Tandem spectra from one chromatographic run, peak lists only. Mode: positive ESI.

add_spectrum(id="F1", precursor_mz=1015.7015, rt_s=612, peak_list=[
    (1015.711, 100),
    (1013.714, 17),
    (1012.746, 25),
    (995.689, 30),
    (995.175, 29),
    (994.677, 29),
    (911.632, 19),
    (795.513, 18),
    (765.497, 19),
    (255.158, 23),
    (203.127, 26),
    (175.134, 31),
    (87.045, 62),
    (81.031, 29)
])

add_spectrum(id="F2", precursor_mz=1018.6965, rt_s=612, peak_list=[
    (1018.698, 100),
    (1016.738, 17),
    (1016.216, 27),
    (1015.710, 22),
    (1015.208, 25),
    (996.183, 2),
    (995.677, 4),
    (995.191, 4),
    (994.683, 2),
    (314.204, 2),
    (233.167, 2),
    (117.092, 3),
    (87.044, 4),
    (81.032, 3)
])

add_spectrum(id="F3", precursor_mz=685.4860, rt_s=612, peak_list=[
    (683.510, 57),
    (683.461, 36),
    (583.884, 32),
    (563.378, 33),
    (286.857, 32),
    (258.166, 50),
    (247.830, 34),
    (244.168, 36),
    (215.138, 33),
    (186.126, 41),
    (117.093, 45),
    (99.082, 40),
    (87.045, 100),
    (81.030, 37)
])

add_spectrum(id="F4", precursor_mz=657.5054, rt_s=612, peak_list=[
    (657.509, 100),
    (655.545, 9),
    (655.488, 13),
    (655.442, 5),
    (654.543, 36),
    (654.436, 4),
    (653.525, 7),
    (631.745, 3),
    (438.294, 6),
    (375.252, 5),
    (318.178, 11),
    (317.175, 75),
    (195.135, 4),
    (87.042, 5)
])

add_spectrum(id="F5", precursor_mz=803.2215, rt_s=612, peak_list=[
    (803.221, 100),
    (801.570, 21),
    (801.421, 5),
    (801.223, 8),
    (800.887, 10),
    (800.640, 12),
    (800.549, 10),
    (799.628, 18),
    (795.548, 6),
    (186.123, 6),
    (175.133, 7),
    (157.125, 6),
    (101.072, 6),
    (87.045, 12)
])

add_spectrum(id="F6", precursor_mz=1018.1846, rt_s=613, peak_list=[
    (1018.185, 100),
    (1016.631, 2),
    (1016.222, 20),
    (1016.018, 2),
    (1015.709, 28),
    (1015.207, 23),
    (995.673, 2),
    (995.181, 8),
    (994.673, 4),
    (969.679, 2),
    (175.133, 2),
    (117.090, 3),
    (87.044, 7),
    (81.031, 3)
])

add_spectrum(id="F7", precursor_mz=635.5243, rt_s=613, peak_list=[
    (635.523, 100),
    (633.565, 5),
    (633.502, 6),
    (633.426, 5),
    (633.348, 4),
    (632.494, 3),
    (632.422, 7),
    (618.578, 3),
    (325.195, 3),
    (319.165, 2),
    (283.260, 4),
    (225.124, 3),
    (101.073, 3),
    (81.033, 3)
])

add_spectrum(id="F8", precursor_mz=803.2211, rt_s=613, peak_list=[
    (803.223, 100),
    (801.575, 25),
    (801.226, 18),
    (800.888, 21),
    (800.642, 13),
    (800.557, 12),
    (799.628, 22),
    (795.545, 5),
    (679.464, 5),
    (438.793, 5),
    (325.220, 6),
    (200.121, 5),
    (87.043, 12),
    (81.033, 6)
])

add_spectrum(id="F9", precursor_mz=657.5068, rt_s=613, peak_list=[
    (657.509, 100),
    (655.533, 19),
    (655.497, 20),
    (655.438, 7),
    (654.538, 58),
    (654.432, 14),
    (653.526, 7),
    (588.551, 7),
    (495.265, 8),
    (318.177, 19),
    (317.173, 78),
    (261.185, 6),
    (243.871, 7),
    (87.044, 7)
])

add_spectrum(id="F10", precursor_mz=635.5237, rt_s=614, peak_list=[
    (635.522, 100),
    (633.535, 5),
    (633.499, 5),
    (633.462, 3),
    (633.427, 5),
    (633.268, 2),
    (632.488, 4),
    (632.410, 2),
    (563.392, 2),
    (258.161, 2),
    (230.989, 2),
    (165.084, 2),
    (101.070, 2),
    (87.042, 3)
])

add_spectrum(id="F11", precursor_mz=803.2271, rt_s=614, peak_list=[
    (803.222, 100),
    (801.632, 8),
    (801.566, 28),
    (801.495, 6),
    (801.237, 13),
    (800.886, 11),
    (800.627, 9),
    (800.588, 8),
    (799.624, 22),
    (737.513, 6),
    (621.412, 5),
    (267.171, 4),
    (175.131, 5),
    (117.091, 9)
])

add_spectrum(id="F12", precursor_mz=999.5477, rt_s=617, peak_list=[
    (999.549, 2),
    (995.671, 2),
    (687.454, 3),
    (686.436, 6),
    (685.433, 20),
    (339.107, 3),
    (338.110, 20),
    (337.103, 100)
])

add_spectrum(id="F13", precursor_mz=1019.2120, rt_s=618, peak_list=[
    (1019.207, 100),
    (1017.684, 64),
    (1017.236, 7),
    (1016.723, 12),
    (1016.222, 11),
    (1015.713, 10),
    (1015.194, 9),
    (995.701, 2),
    (995.199, 5),
    (994.683, 5),
    (911.632, 2),
    (621.410, 2),
    (175.132, 3),
    (117.092, 3)
])

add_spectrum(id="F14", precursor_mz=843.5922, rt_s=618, peak_list=[
    (843.589, 100),
    (841.913, 19),
    (841.587, 38),
    (841.520, 8),
    (841.225, 6),
    (841.100, 11),
    (840.600, 9),
    (839.649, 9),
    (839.521, 5),
    (821.057, 6),
    (679.538, 7),
    (505.404, 6),
    (178.157, 14),
    (173.154, 7)
])

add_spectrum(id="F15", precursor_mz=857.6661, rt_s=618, peak_list=[
    (857.669, 100),
    (855.676, 8),
    (854.713, 5),
    (854.644, 5),
    (854.610, 5),
    (853.711, 5),
    (853.662, 5),
    (853.602, 4),
    (803.879, 6),
    (803.562, 8),
    (803.229, 8),
    (802.875, 6),
    (447.296, 5),
    (87.043, 4)
])

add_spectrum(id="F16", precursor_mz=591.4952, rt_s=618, peak_list=[
    (591.493, 100),
    (589.542, 5),
    (589.435, 10),
    (589.354, 9),
    (589.312, 3),
    (588.895, 4),
    (588.552, 12),
    (588.384, 8),
    (438.787, 4),
    (368.171, 3),
    (349.195, 3),
    (337.101, 3),
    (310.317, 4),
    (90.976, 3)
])

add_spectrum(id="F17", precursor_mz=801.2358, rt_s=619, peak_list=[
    (801.237, 100),
    (799.623, 60),
    (799.567, 49),
    (797.629, 35),
    (797.576, 36),
    (795.548, 36),
    (737.504, 30),
    (621.416, 36),
    (525.353, 39),
    (467.308, 45),
    (389.244, 34),
    (262.251, 28),
    (215.143, 35),
    (159.141, 34)
])

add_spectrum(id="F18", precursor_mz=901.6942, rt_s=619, peak_list=[
    (901.694, 100),
    (900.088, 6),
    (899.961, 27),
    (899.621, 26),
    (899.124, 5),
    (898.966, 6),
    (898.748, 6),
    (898.684, 7),
    (898.316, 6),
    (897.977, 4),
    (897.738, 5),
    (897.671, 4),
    (878.587, 4),
    (283.260, 6)
])

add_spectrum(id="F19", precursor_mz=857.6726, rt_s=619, peak_list=[
    (857.671, 100),
    (855.765, 4),
    (855.678, 4),
    (855.595, 5),
    (854.601, 5),
    (853.711, 6),
    (853.666, 3),
    (853.599, 4),
    (803.567, 6),
    (803.240, 5),
    (802.888, 8),
    (402.941, 3),
    (283.265, 3),
    (117.090, 4)
])

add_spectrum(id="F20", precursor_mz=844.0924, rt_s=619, peak_list=[
    (844.095, 100),
    (842.253, 13),
    (842.108, 9),
    (841.926, 9),
    (841.611, 19),
    (841.108, 15),
    (840.923, 11),
    (840.675, 6),
    (840.595, 8),
    (679.527, 6),
    (423.343, 4),
    (175.132, 4),
    (115.113, 5),
    (87.042, 9)
])

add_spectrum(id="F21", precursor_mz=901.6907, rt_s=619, peak_list=[
    (901.696, 100),
    (900.159, 5),
    (899.953, 21),
    (899.628, 31),
    (899.295, 6),
    (899.123, 8),
    (898.744, 7),
    (898.650, 6),
    (898.315, 6),
    (897.742, 6),
    (897.640, 5),
    (283.264, 4),
    (273.164, 5),
    (99.083, 5)
])

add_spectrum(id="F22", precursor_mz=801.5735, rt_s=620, peak_list=[
    (801.567, 100),
    (799.611, 38),
    (795.551, 19),
    (621.419, 23),
    (612.406, 17),
    (583.395, 18),
    (554.370, 19),
    (505.329, 17),
    (496.829, 23),
    (447.299, 19),
    (389.254, 18),
    (175.134, 19),
    (117.094, 19),
    (99.081, 18)
])

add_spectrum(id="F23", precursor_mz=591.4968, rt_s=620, peak_list=[
    (591.496, 100),
    (589.597, 1),
    (589.556, 1),
    (589.486, 3),
    (589.446, 2),
    (589.398, 8),
    (589.360, 4),
    (588.885, 2),
    (588.557, 8),
    (588.382, 4),
    (491.428, 1),
    (327.330, 2),
    (214.144, 2),
    (101.069, 2)
])

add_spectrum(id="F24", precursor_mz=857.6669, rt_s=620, peak_list=[
    (857.671, 100),
    (855.707, 5),
    (855.655, 4),
    (855.597, 5),
    (854.609, 5),
    (853.585, 6),
    (803.554, 4),
    (803.226, 6),
    (802.887, 5),
    (795.544, 4),
    (525.354, 4),
    (496.334, 4),
    (495.828, 3),
    (283.261, 4)
])

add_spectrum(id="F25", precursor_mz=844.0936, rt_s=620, peak_list=[
    (844.093, 100),
    (842.578, 6),
    (842.262, 14),
    (842.121, 8),
    (842.076, 7),
    (841.923, 10),
    (841.866, 5),
    (841.605, 28),
    (841.230, 6),
    (841.096, 12),
    (840.705, 5),
    (563.405, 5),
    (115.111, 7),
    (87.043, 5)
])

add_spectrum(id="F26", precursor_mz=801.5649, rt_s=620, peak_list=[
    (801.575, 100),
    (799.627, 50),
    (799.570, 35),
    (796.546, 21),
    (795.548, 31),
    (525.359, 27),
    (467.305, 37),
    (438.288, 34),
    (389.246, 22),
    (233.177, 29),
    (117.093, 40),
    (101.097, 26),
    (87.045, 22),
    (81.030, 22)
])

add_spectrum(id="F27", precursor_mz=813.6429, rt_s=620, peak_list=[
    (813.647, 100),
    (812.059, 8),
    (811.975, 4),
    (811.657, 8),
    (811.618, 11),
    (811.583, 7),
    (810.687, 4),
    (810.611, 6),
    (810.511, 4),
    (809.692, 6),
    (791.518, 4),
    (676.574, 8),
    (151.125, 4),
    (87.044, 6)
])

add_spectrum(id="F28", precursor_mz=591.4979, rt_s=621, peak_list=[
    (591.496, 100),
    (589.565, 6),
    (589.483, 4),
    (589.434, 4),
    (589.388, 3),
    (589.349, 3),
    (588.898, 1),
    (588.552, 10),
    (588.487, 2),
    (588.381, 6),
    (587.556, 2),
    (365.139, 1),
    (310.309, 4),
    (81.037, 2)
])

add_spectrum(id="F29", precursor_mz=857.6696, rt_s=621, peak_list=[
    (857.668, 100),
    (855.632, 6),
    (854.647, 4),
    (853.715, 4),
    (853.603, 4),
    (803.563, 8),
    (803.222, 4),
    (802.882, 6),
    (679.467, 5),
    (583.385, 3),
    (496.316, 3),
    (283.264, 6),
    (117.093, 3),
    (99.081, 5)
])

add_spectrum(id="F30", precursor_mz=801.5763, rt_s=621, peak_list=[
    (801.569, 100),
    (799.618, 28),
    (799.565, 15),
    (796.547, 17),
    (795.547, 23),
    (737.503, 17),
    (679.466, 16),
    (583.390, 13),
    (467.301, 14),
    (447.296, 15),
    (438.787, 16),
    (438.287, 13),
    (409.268, 20),
    (117.091, 13)
])

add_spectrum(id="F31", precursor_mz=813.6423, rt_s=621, peak_list=[
    (813.647, 100),
    (812.063, 8),
    (811.870, 3),
    (811.613, 8),
    (811.528, 3),
    (811.491, 4),
    (810.633, 6),
    (810.563, 3),
    (809.670, 7),
    (809.595, 6),
    (677.619, 3),
    (676.573, 5),
    (284.263, 3),
    (283.266, 4)
])

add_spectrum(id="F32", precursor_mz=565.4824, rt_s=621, peak_list=[
    (565.482, 100),
    (563.452, 3),
    (563.378, 11),
    (563.335, 5),
    (562.332, 3),
    (365.154, 3),
    (327.344, 2),
    (310.311, 8),
    (284.296, 2),
    (283.280, 3),
    (282.275, 6),
    (267.120, 3),
    (190.908, 3),
    (157.125, 3)
])

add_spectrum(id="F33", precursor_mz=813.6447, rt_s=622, peak_list=[
    (813.645, 100),
    (812.050, 4),
    (811.682, 6),
    (811.618, 4),
    (811.578, 5),
    (811.511, 2),
    (810.682, 2),
    (810.607, 2),
    (809.669, 2),
    (676.579, 2),
    (475.269, 2),
    (397.294, 2),
    (284.276, 3),
    (87.043, 3)
])

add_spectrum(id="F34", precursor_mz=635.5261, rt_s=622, peak_list=[
    (635.521, 100),
    (633.459, 5),
    (633.105, 4),
    (632.490, 2),
    (632.395, 3),
    (631.490, 2),
    (550.159, 2),
    (455.123, 3),
    (398.361, 2),
    (337.118, 2),
    (280.268, 3),
    (261.177, 3),
    (102.075, 2),
    (87.048, 4)
])

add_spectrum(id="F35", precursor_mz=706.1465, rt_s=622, peak_list=[
    (706.140, 100),
    (704.564, 9),
    (704.471, 21),
    (704.143, 17),
    (703.564, 10),
    (703.518, 10),
    (702.500, 10),
    (366.142, 16),
    (365.135, 76),
    (283.259, 10),
    (200.121, 11),
    (175.130, 8),
    (87.044, 16),
    (81.032, 11)
])

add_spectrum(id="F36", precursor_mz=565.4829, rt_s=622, peak_list=[
    (565.482, 100),
    (563.440, 4),
    (563.379, 12),
    (562.329, 13),
    (326.306, 3),
    (321.172, 3),
    (310.314, 6),
    (309.307, 5),
    (299.307, 6),
    (287.210, 3),
    (282.280, 11),
    (226.950, 5),
    (135.114, 4),
    (81.032, 3)
])

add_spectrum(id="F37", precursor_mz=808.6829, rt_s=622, peak_list=[
    (808.682, 47),
    (806.639, 13),
    (806.546, 15),
    (805.947, 12),
    (805.670, 10),
    (805.526, 25),
    (804.900, 23),
    (804.549, 24),
    (804.234, 11),
    (803.555, 10),
    (461.294, 11),
    (284.266, 19),
    (283.265, 100),
    (117.094, 9)
])

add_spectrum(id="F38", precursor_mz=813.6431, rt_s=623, peak_list=[
    (813.645, 100),
    (811.675, 4),
    (811.606, 4),
    (810.697, 3),
    (810.614, 2),
    (809.684, 5),
    (809.646, 5),
    (676.585, 2),
    (621.419, 2),
    (505.337, 2),
    (501.303, 2),
    (337.106, 2),
    (283.264, 4),
    (117.095, 2)
])

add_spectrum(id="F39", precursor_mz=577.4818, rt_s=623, peak_list=[
    (577.485, 100),
    (575.512, 8),
    (575.467, 9),
    (575.414, 17),
    (575.385, 14),
    (575.345, 5),
    (574.374, 5),
    (560.550, 9),
    (532.998, 5),
    (366.134, 6),
    (365.830, 5),
    (365.130, 8),
    (353.240, 5),
    (337.103, 6)
])

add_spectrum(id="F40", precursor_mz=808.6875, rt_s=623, peak_list=[
    (808.687, 61),
    (807.072, 11),
    (806.641, 11),
    (806.518, 9),
    (805.665, 16),
    (805.579, 13),
    (805.520, 16),
    (804.897, 16),
    (804.554, 23),
    (804.225, 24),
    (284.271, 20),
    (283.263, 100),
    (101.072, 12),
    (85.100, 8)
])

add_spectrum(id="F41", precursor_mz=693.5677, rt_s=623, peak_list=[
    (693.567, 100),
    (691.585, 7),
    (691.458, 40),
    (691.405, 7),
    (690.554, 5),
    (690.457, 19),
    (653.484, 5),
    (555.657, 6),
    (445.281, 7),
    (385.233, 7),
    (285.848, 5),
    (200.114, 5),
    (186.127, 5),
    (117.096, 8)
])

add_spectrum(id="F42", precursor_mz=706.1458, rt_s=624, peak_list=[
    (706.146, 100),
    (704.481, 19),
    (704.151, 19),
    (703.816, 8),
    (703.552, 12),
    (686.802, 6),
    (366.144, 6),
    (365.137, 56),
    (233.174, 7),
    (214.132, 5),
    (186.125, 5),
    (117.089, 8),
    (99.079, 6),
    (87.045, 10)
])

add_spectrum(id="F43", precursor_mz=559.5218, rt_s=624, peak_list=[
    (559.518, 100),
    (557.520, 3),
    (557.430, 2),
    (556.358, 4),
    (543.515, 2),
    (515.323, 6),
    (337.113, 2),
    (256.236, 2),
    (255.230, 9),
    (232.043, 2),
    (226.123, 2),
    (158.964, 3),
    (107.969, 2),
    (101.072, 3)
])

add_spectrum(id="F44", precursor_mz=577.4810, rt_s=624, peak_list=[
    (577.482, 100),
    (575.495, 11),
    (575.413, 22),
    (575.363, 6),
    (574.516, 4),
    (517.243, 4),
    (473.316, 4),
    (445.229, 4),
    (391.219, 5),
    (343.223, 4),
    (338.123, 8),
    (337.107, 5),
    (323.305, 4),
    (115.078, 5)
])

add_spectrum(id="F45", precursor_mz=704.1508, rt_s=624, peak_list=[
    (704.141, 27),
    (702.552, 29),
    (702.488, 25),
    (701.539, 47),
    (701.483, 14),
    (700.593, 14),
    (700.480, 31),
    (366.143, 36),
    (365.138, 100),
    (229.140, 19),
    (215.150, 17),
    (117.088, 27),
    (87.045, 27),
    (81.031, 20)
])

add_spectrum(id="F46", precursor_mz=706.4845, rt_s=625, peak_list=[
    (706.487, 100),
    (704.975, 9),
    (704.840, 10),
    (704.559, 8),
    (704.500, 21),
    (704.148, 28),
    (703.817, 12),
    (703.540, 13),
    (703.208, 7),
    (366.140, 12),
    (365.138, 59),
    (325.215, 7),
    (87.043, 12),
    (81.033, 9)
])

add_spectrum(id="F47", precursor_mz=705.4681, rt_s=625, peak_list=[
    (705.474, 100),
    (703.832, 22),
    (703.524, 14),
    (702.628, 9),
    (702.532, 8),
    (505.341, 8),
    (366.141, 20),
    (365.138, 75),
    (247.828, 8),
    (244.165, 8),
    (200.126, 9),
    (186.126, 14),
    (117.089, 11),
    (99.079, 9)
])

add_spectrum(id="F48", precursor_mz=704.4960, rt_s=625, peak_list=[
    (702.586, 26),
    (702.537, 25),
    (702.492, 20),
    (701.573, 20),
    (701.534, 25),
    (365.137, 100),
    (325.227, 19),
    (244.160, 20),
    (233.078, 32),
    (215.147, 20),
    (186.122, 17),
    (117.090, 28),
    (87.044, 38),
    (81.031, 32)
])

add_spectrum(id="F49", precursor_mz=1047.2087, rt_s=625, peak_list=[
    (1047.207, 100),
    (1045.231, 13),
    (1045.054, 3),
    (1044.739, 20),
    (1044.236, 16),
    (1023.709, 5),
    (1018.199, 2),
    (1017.689, 2),
    (994.103, 3),
    (960.151, 2),
    (951.659, 2),
    (475.286, 3),
    (233.180, 3),
    (87.045, 5)
])

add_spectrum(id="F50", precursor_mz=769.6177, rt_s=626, peak_list=[
    (769.615, 100),
    (767.674, 3),
    (767.629, 6),
    (767.581, 6),
    (767.549, 6),
    (767.096, 2),
    (766.607, 3),
    (765.505, 2),
    (631.549, 4),
    (630.542, 4),
    (513.382, 3),
    (423.500, 3),
    (283.261, 2),
    (158.032, 2)
])

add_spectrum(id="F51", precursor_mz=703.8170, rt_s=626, peak_list=[
    (703.820, 65),
    (701.533, 33),
    (700.586, 55),
    (700.523, 19),
    (389.227, 32),
    (365.134, 100),
    (305.880, 27),
    (233.182, 22),
    (215.150, 20),
    (186.123, 29),
    (175.134, 21),
    (117.093, 29),
    (87.043, 81),
    (81.031, 19)
])

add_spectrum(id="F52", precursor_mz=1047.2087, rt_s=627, peak_list=[
    (1047.211, 100),
    (1045.240, 10),
    (1044.733, 24),
    (1044.228, 18),
    (1024.695, 5),
    (1024.226, 3),
    (1023.703, 8),
    (621.417, 2),
    (575.510, 2),
    (429.285, 3),
    (261.172, 3),
    (117.090, 3),
    (108.085, 2),
    (87.045, 6)
])

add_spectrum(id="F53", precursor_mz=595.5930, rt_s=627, peak_list=[
    (595.595, 15),
    (593.600, 8),
    (593.563, 8),
    (593.509, 47),
    (593.420, 7),
    (593.259, 6),
    (592.501, 100),
    (592.454, 15),
    (538.557, 6),
    (310.302, 5),
    (299.295, 6),
    (295.155, 5),
    (282.302, 6),
    (211.084, 7)
])

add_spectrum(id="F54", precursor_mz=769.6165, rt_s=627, peak_list=[
    (769.618, 100),
    (767.610, 3),
    (767.521, 1),
    (766.651, 2),
    (765.667, 2),
    (765.501, 1),
    (702.595, 1),
    (631.539, 1),
    (630.559, 1),
    (560.525, 1),
    (549.447, 1),
    (284.266, 3),
    (283.264, 3),
    (101.071, 1)
])

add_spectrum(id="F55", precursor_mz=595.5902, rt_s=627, peak_list=[
    (595.581, 11),
    (593.602, 10),
    (593.505, 83),
    (593.446, 14),
    (593.380, 10),
    (592.587, 11),
    (592.495, 100),
    (561.378, 16),
    (537.545, 13),
    (525.294, 17),
    (368.032, 12),
    (310.312, 23),
    (147.124, 11),
    (135.119, 10)
])

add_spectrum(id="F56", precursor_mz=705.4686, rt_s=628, peak_list=[
    (705.470, 100),
    (703.820, 14),
    (703.518, 6),
    (702.495, 9),
    (389.253, 7),
    (366.140, 11),
    (365.136, 57),
    (244.166, 7),
    (186.123, 8),
    (175.133, 11),
    (117.092, 11),
    (99.078, 12),
    (87.043, 13),
    (81.030, 11)
])

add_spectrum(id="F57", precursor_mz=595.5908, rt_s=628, peak_list=[
    (593.596, 16),
    (593.505, 20),
    (592.501, 100),
    (592.451, 17),
    (513.306, 5),
    (365.142, 5),
    (339.136, 5),
    (320.977, 6),
    (310.306, 5),
    (284.168, 5),
    (276.267, 5),
    (263.246, 6),
    (215.159, 5),
    (81.029, 5)
])

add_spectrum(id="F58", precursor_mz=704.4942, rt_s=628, peak_list=[
    (704.489, 79),
    (702.597, 26),
    (702.515, 39),
    (701.533, 28),
    (366.141, 25),
    (365.135, 100),
    (244.166, 21),
    (233.180, 19),
    (200.122, 25),
    (186.128, 24),
    (117.089, 36),
    (115.076, 17),
    (87.043, 46),
    (81.032, 28)
])

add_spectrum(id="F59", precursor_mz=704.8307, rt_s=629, peak_list=[
    (704.834, 50),
    (702.559, 22),
    (702.492, 23),
    (701.534, 34),
    (365.138, 100),
    (302.209, 17),
    (255.158, 17),
    (215.148, 19),
    (200.123, 24),
    (186.126, 22),
    (175.128, 19),
    (117.091, 25),
    (87.045, 55),
    (81.030, 19)
])

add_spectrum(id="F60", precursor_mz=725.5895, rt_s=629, peak_list=[
    (725.594, 100),
    (723.611, 8),
    (723.579, 8),
    (722.621, 4),
    (722.522, 5),
    (721.506, 4),
    (706.142, 9),
    (705.807, 7),
    (687.453, 7),
    (686.437, 15),
    (685.441, 46),
    (663.453, 4),
    (417.240, 5),
    (87.045, 5)
])

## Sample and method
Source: Homo sapiens
Instrument: maXis
Material: feces
Dataset: Danone fermentation study
Keywords: fecal, fermentation, fermented foods
